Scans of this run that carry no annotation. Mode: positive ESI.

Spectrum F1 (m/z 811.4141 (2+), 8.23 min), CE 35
m/z       相対強度
-------------------
666.1990  1405
679.9665  2224
680.6451  3738
723.1223  1420
736.7180  10000
737.5353  2783
788.2935  1943
793.2128  529
793.8773  706
1066.5598 647
1164.5410 1356
1165.5491 1521
1166.5354 693
1222.4868 724

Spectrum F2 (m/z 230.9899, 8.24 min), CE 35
m/z       相対強度
-------------------
89.0968   1049
124.9941  908
159.1886  6860
166.1785  2378
167.9822  1268
185.1665  9038
187.0857  3420
191.1871  965
196.1180  1010
199.0181  1210
211.9046  1600
213.1528  10000
214.1090  9961
222.2828  1526

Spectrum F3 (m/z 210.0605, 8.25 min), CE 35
m/z       相対強度
-------------------
175.0721  607
192.9033  10000

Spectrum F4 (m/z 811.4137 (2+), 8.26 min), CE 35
m/z       相対強度
-------------------
666.1077  2177
680.1138  7476
680.9503  1272
722.6954  2255
736.3021  7842
736.9062  10000
737.6071  2986
788.5313  2983
793.1151  1188
801.8244  1208
1065.4688 1094
1164.4807 2186
1165.5408 2245
1222.5150 1116

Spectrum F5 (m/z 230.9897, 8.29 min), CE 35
m/z       相対強度
-------------------
104.0409  1733
159.0668  5068
161.2089  668
167.9842  1835
168.9978  5942
185.1614  4209
187.0384  1287
199.0592  2150
201.1658  784
202.1449  645
212.0839  6411
213.1080  10000
214.2144  3738
216.0585  800

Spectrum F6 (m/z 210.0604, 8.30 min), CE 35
m/z       相対強度
-------------------
174.9707  588
192.9219  10000

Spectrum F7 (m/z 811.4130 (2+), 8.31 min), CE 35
m/z       相対強度
-------------------
665.7827  1148
666.6178  1153
680.0596  6260
680.9737  1936
722.6439  2024
736.2936  6328
737.0131  10000
787.7735  1198
788.5376  1935
793.1168  1081
793.9648  964
1065.4897 1047
1164.5837 2028
1165.5728 1757

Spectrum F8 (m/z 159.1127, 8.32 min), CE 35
m/z       相対強度
-------------------
71.0107   100
95.1341   171
113.1319  276
114.1343  515
115.0947  179
117.0927  540
117.8956  283
127.0827  104
131.0800  511
141.0589  10000
142.1655  2322

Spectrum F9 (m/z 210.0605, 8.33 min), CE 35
m/z       相対強度
-------------------
175.0404  573
192.9102  10000

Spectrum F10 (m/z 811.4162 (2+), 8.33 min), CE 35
m/z       相対強度
-------------------
666.2053  1176
680.1650  4497
681.0325  1115
722.5892  575
723.2657  1005
736.6547  10000
737.4963  2942
788.3245  1906
789.0496  637
793.5779  822
1066.5457 638
1164.5890 1254
1165.5720 1293
1222.5753 692

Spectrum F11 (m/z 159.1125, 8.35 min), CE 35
m/z       相対強度
-------------------
69.0394   107
77.0593   439
81.0421   118
97.0516   479
99.1242   142
113.0863  181
114.1436  513
118.0235  105
127.0873  270
129.1294  269
131.0796  984
141.0569  10000
142.0624  2979
150.1095  627

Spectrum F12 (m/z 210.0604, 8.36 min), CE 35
m/z       相対強度
-------------------
175.0079  528
192.9214  10000

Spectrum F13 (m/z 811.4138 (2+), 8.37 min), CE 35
m/z       相対強度
-------------------
665.8173  806
666.5195  1538
680.0580  5840
680.9504  1666
722.6298  1611
736.3318  6206
736.9818  10000
788.1994  2314
793.2465  1075
802.0450  833
1164.5210 1870
1165.5365 1729
1221.6445 731
1222.6061 864

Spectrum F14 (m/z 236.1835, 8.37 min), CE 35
m/z       相対強度
-------------------
86.0842   10000
87.1426   6055
166.2578  102

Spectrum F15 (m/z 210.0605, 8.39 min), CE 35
m/z       相対強度
-------------------
175.0868  580
192.9207  10000

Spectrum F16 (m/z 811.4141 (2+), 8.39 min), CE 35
m/z       相対強度
-------------------
665.8168  667
666.5939  1024
680.1069  5234
680.9658  1125
722.7291  1361
736.6396  10000
737.3775  2046
788.1769  1904
793.5292  1108
1065.4827 697
1164.5192 1658
1165.5815 1091
1221.5643 552
1222.5719 643

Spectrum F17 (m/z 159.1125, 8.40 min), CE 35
m/z       相対強度
-------------------
77.0321   317
88.9991   191
97.1124   442
98.9442   134
102.0488  245
113.0182  228
114.1377  507
115.0580  312
116.1440  185
117.1225  1188
118.1101  148
132.1202  141
141.0913  10000
142.1031  1925

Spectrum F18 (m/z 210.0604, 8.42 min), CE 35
m/z       相対強度
-------------------
174.9596  640
192.9287  10000

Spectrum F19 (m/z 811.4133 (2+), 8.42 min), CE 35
m/z       相対強度
-------------------
666.0230  872
680.0750  4829
680.9881  834
723.0472  969
727.6556  569
736.6035  10000
737.5438  2061
788.2051  1857
793.6442  682
802.0704  573
1065.4720 589
1164.5258 1343
1165.5446 1188
1221.5691 685

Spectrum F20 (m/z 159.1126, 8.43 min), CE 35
m/z       相対強度
-------------------
75.0670   132
97.0356   440
98.9713   271
103.1220  414
113.0176  300
114.1524  307
115.0769  417
117.1203  873
118.0328  298
131.1411  771
141.0590  10000
142.0351  2876
149.9788  598

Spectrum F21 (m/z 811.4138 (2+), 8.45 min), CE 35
m/z       相対強度
-------------------
666.2066  904
680.2046  4351
680.9134  918
722.8958  1370
727.9205  703
736.6902  10000
737.4302  2252
788.2883  1652
789.0271  605
1065.5139 616
1066.4967 518
1164.4811 1010
1165.5029 1427
1166.6223 526

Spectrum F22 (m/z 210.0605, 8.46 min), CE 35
m/z       相対強度
-------------------
175.0712  596
192.8640  10000

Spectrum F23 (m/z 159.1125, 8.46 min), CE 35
m/z       相対強度
-------------------
77.0889   495
96.8781   624
99.0335   381
113.1550  408
115.0307  296
117.1023  568
118.0685  333
127.0133  108
129.0912  134
141.0914  10000
142.1770  3386
150.0896  432

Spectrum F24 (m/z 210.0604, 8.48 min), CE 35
m/z       相対強度
-------------------
174.9922  595
192.8595  10000

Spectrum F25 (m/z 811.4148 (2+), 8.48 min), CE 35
m/z       相対強度
-------------------
666.1426  1512
680.1116  6797
681.0325  1281
722.6881  1230
736.2905  4670
737.0073  10000
788.1929  2258
793.1412  974
793.9865  871
1066.4507 883
1164.4995 1498
1165.5409 1451
1166.5667 718
1221.6166 835

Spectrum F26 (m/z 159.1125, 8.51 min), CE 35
m/z       相対強度
-------------------
77.0681   506
88.1086   188
97.0755   915
113.1519  273
114.1532  521
115.1315  493
117.1545  701
118.0066  522
127.0225  127
131.0917  1022
137.9494  308
141.0106  10000
142.1609  3606
150.1169  399

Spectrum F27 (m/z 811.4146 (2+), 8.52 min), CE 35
m/z       相対強度
-------------------
665.7421  616
666.4991  980
680.1080  6230
680.9824  1033
722.7160  1495
736.2374  5576
736.9836  10000
787.8010  775
788.5436  1655
794.0207  673
1065.5120 662
1164.4974 1927
1165.5491 1591
1221.5607 735

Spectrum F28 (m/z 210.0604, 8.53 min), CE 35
m/z       相対強度
-------------------
175.0544  686
192.9391  10000

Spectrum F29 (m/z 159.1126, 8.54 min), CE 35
m/z       相対強度
-------------------
84.9715   187
96.9305   1786
98.9906   217
113.0832  545
114.0911  457
115.1025  479
116.0017  126
117.1489  882
118.0948  643
127.0796  260
131.1115  1343
141.0728  10000
142.1095  3979
150.0959  623

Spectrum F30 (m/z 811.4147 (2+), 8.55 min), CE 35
m/z       相対強度
-------------------
666.1348  1229
679.8159  2300
680.4720  2922
722.4637  592
723.1776  718
736.6326  10000
737.4804  2217
788.1223  1541
789.1076  589
801.7410  847
1065.5369 657
1164.5797 1351
1165.5314 1096
1221.5713 624

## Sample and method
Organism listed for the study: Brassica oleracea var. capitata
Instrument: LTQ-FT (Thermo Fisher Scientific)
Run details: organism: Brassica oleracea var. capitata; cultivar: Satsuki Jouou; tissue: leaf
Dataset: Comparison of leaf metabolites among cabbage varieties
